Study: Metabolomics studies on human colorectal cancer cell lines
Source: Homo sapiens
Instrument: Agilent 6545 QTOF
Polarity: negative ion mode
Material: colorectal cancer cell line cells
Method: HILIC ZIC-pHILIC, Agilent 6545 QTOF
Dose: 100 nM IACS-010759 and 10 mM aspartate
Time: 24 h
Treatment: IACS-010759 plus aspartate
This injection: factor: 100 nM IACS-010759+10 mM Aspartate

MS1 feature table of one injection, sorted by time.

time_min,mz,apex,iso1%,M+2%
6.92,435.105,6.9e3,-,-
6.92,416.111,4.2e3,-,-
6.94,120.053,5.9e3,-,-
6.94,581.958,2.4e3,-,-
6.96,344.978,8.4e3,-,-
6.96,987.011,6.6e3,-,-
6.97,352.098,7.4e3,-,-
6.97,311.188,7.3e3,-,-
6.97,325.205,6.6e3,-,-
6.97,364.893,2.2e3,-,-
6.98,416.088,8.2e3,-,-
6.98,498.953,7.6e3,-,-
6.98,131.007,3.8e3,-,-
6.98,849.640,2.3e3,-,-
6.99,180.989,8.0e3,-,-
6.99,874.614,2.7e3,-,-
6.99,944.940,2.7e3,-,-
7.01,418.098,5.0e3,-,-
7.01,863.563,2.5e3,-,-
7.02,599.156,2.7e3,-,-
7.02,819.558,2.3e3,-,-
7.03,938.004,3.4e3,-,-
7.03,96.009,2.8e3,-,-
7.03,144.992,2.7e3,-,-
7.03,118.016,2.3e3,-,-
7.03,379.931,2.3e3,-,-
7.04,164.984,7.4e3,-,-
7.04,498.979,3.5e3,-,-
7.04,265.148,3.4e3,-,-
7.04,94.005,3.2e3,-,-
7.04,60.994,2.5e3,-,-
7.04,742.569,2.3e3,-,-
7.05,297.153,6.0e3,-,-
7.06,195.005,4.2e3,-,-
7.06,331.001,2.8e3,-,-
7.06,329.114,2.3e3,-,-
7.06,346.935,2.1e3,-,-
7.07,394.975,1.0e4,-,-
7.07,90.010,8.5e3,-,-
7.07,194.989,8.2e3,-,-
7.07,471.965,6.1e3,-,-
7.07,339.221,4.6e3,-,-
7.07,163.988,4.1e3,-,-
7.07,844.587,2.1e3,-,-
7.08,339.200,7.9e3,25,-
7.08,231.004,5.1e3,-,-
7.08,394.998,4.8e3,-,-
7.08,380.976,4.1e3,-,-
7.08,847.643,3.4e3,-,-
7.08,220.936,2.9e3,-,-
7.08,240.142,2.3e3,-,-
7.08,372.098,2.2e3,-,-
7.10,280.983,8.4e3,-,-
7.10,247.455,5.3e3,-,-
7.10,198.971,4.3e3,-,-
7.10,444.996,4.3e3,-,-
7.10,281.002,4.2e3,-,-
7.10,302.928,2.9e3,-,-
7.10,242.961,2.8e3,-,-
7.10,138.987,2.6e3,-,-
7.10,874.659,2.3e3,-,-
7.10,149.995,2.2e3,-,-
7.11,258.921,6.1e3,-,-
7.11,416.111,4.4e3,-,-
7.11,196.029,3.4e3,-,-
7.11,112.999,2.8e3,-,-
7.11,480.969,2.2e3,-,-
7.12,198.954,8.3e3,-,-
7.12,112.986,6.0e3,-,-
7.12,111.000,3.9e3,-,-
7.12,165.000,3.6e3,-,-
7.12,765.566,2.8e3,-,-
7.12,68.996,2.7e3,-,-
7.12,258.940,2.5e3,-,-
7.12,694.985,2.4e3,-,-
7.12,197.958,2.3e3,-,-
7.13,294.982,5.4e3,-,-
7.13,138.020,3.4e3,-,-
7.13,114.936,3.0e3,-,-
7.13,1007.001,2.1e3,-,-
7.13,164.003,2.1e3,-,-
7.14,239.157,7.1e3,-,-
7.14,375.031,5.6e3,-,-
7.14,344.999,4.1e3,-,-
7.14,388.991,3.7e3,-,-
7.14,154.087,3.3e3,-,-
7.14,544.990,3.3e3,-,-
7.14,373.083,3.1e3,-,-
7.15,388.968,9.1e3,-,-
7.15,115.076,8.2e3,-,-
7.15,341.182,7.6e3,-,-
7.15,115.040,7.5e3,-,-
7.15,66.010,7.0e3,-,-
7.15,300.119,5.8e3,-,-
7.15,173.082,4.7e3,-,-
7.15,260.129,4.0e3,-,-
7.15,241.144,3.9e3,-,-
7.15,66.020,3.8e3,-,-
7.15,115.090,3.6e3,-,-
7.15,127.040,3.6e3,-,-
7.15,115.053,3.5e3,-,-
7.15,300.142,3.1e3,-,-
7.15,260.149,2.9e3,-,-
7.15,113.061,2.8e3,-,-
7.16,133.087,1.0e4,-,-
7.16,143.021,7.6e3,-,-
7.16,156.005,7.4e3,-,-
7.16,101.061,6.2e3,-,-
7.16,202.126,5.8e3,-,-
7.16,152.987,5.7e3,-,-
7.16,129.055,5.7e3,-,-
7.16,143.035,5.5e3,-,-
7.16,117.056,5.4e3,-,-
7.16,275.104,5.4e3,-,-
7.16,133.102,5.1e3,-,-
7.16,235.170,5.0e3,-,-
7.16,187.061,4.8e3,-,-
7.16,1030.351,4.7e3,-,-
7.16,203.111,4.5e3,-,-
7.16,351.215,4.4e3,-,-
7.16,214.144,4.4e3,-,-
7.16,156.996,4.3e3,-,-
7.16,131.035,3.9e3,-,-
7.16,148.043,3.9e3,-,-
7.16,156.021,3.8e3,-,-
7.16,267.160,3.8e3,-,-
7.16,147.043,3.6e3,-,-
7.16,849.265,3.6e3,-,-
7.16,261.133,3.6e3,-,-
7.16,87.008,3.5e3,-,-
7.16,215.092,3.3e3,-,-
7.16,290.991,3.2e3,-,-
7.16,171.066,3.2e3,-,-
7.16,172.986,3.1e3,-,-
7.16,199.061,3.0e3,-,-
7.16,235.189,3.0e3,-,-
7.16,259.118,2.9e3,-,-
7.16,127.075,2.9e3,-,-
7.16,296.082,2.9e3,-,-
7.16,185.081,2.8e3,-,-
7.16,265.145,2.8e3,-,-
7.16,729.087,2.6e3,-,-
7.16,189.076,2.5e3,-,-
7.16,397.195,2.5e3,-,-
7.16,267.089,2.5e3,-,-
7.16,99.045,2.4e3,-,-
7.16,243.124,2.3e3,-,-
7.16,1052.332,2.3e3,-,-
7.16,1002.319,2.0e3,-,-
7.17,178.066,1.1e4,-,-
7.17,99.021,1.0e4,-,-
7.17,694.342,9.2e3,35,-
7.17,186.130,8.9e3,-,-
7.17,236.095,8.6e3,-,-
7.17,495.211,8.5e3,38,-
7.17,220.083,8.1e3,-,-
7.17,125.004,6.2e3,-,-
7.17,333.101,6.1e3,-,-
7.17,173.046,5.4e3,-,-
7.17,394.162,5.3e3,-,-
7.17,309.100,5.2e3,-,-
7.17,158.082,5.1e3,-,-
7.17,203.092,4.9e3,-,-
7.17,96.960,4.0e3,-,-
7.17,129.092,4.0e3,-,-
7.17,251.123,3.9e3,-,-
7.17,265.119,3.9e3,-,-
7.17,79.958,3.3e3,-,-
7.17,275.124,3.1e3,-,-
7.17,231.086,3.0e3,-,-
7.17,83.050,2.9e3,-,-
7.17,201.076,2.8e3,-,-
7.17,142.051,2.8e3,-,-
7.17,158.098,2.5e3,-,-
7.17,130.033,2.5e3,-,-
7.17,129.106,2.3e3,-,-
7.17,370.095,2.2e3,-,-
7.19,174.023,9.0e3,-,-
7.19,251.104,6.3e3,-,-
7.19,174.039,5.0e3,-,-
7.19,211.099,3.8e3,-,-
7.19,84.046,3.2e3,-,-
7.19,565.263,2.7e3,-,-
7.19,96.976,2.4e3,-,-
7.23,603.986,2.8e3,-,-
7.25,418.099,3.6e3,-,-
7.33,544.991,2.9e3,-,-
7.33,189.035,2.1e3,-,-
7.34,248.043,2.8e3,-,-
7.34,766.538,2.2e3,-,-
7.36,120.053,5.1e3,-,-
7.36,293.196,2.2e3,-,-
7.38,248.023,5.2e3,-,-
7.39,258.940,2.3e3,-,-
7.40,436.110,2.3e3,-,-
7.43,255.087,7.4e3,-,-
7.46,418.099,3.7e3,-,-
7.47,603.987,3.0e3,-,-
7.48,255.107,3.4e3,-,-
7.51,544.992,2.6e3,-,-
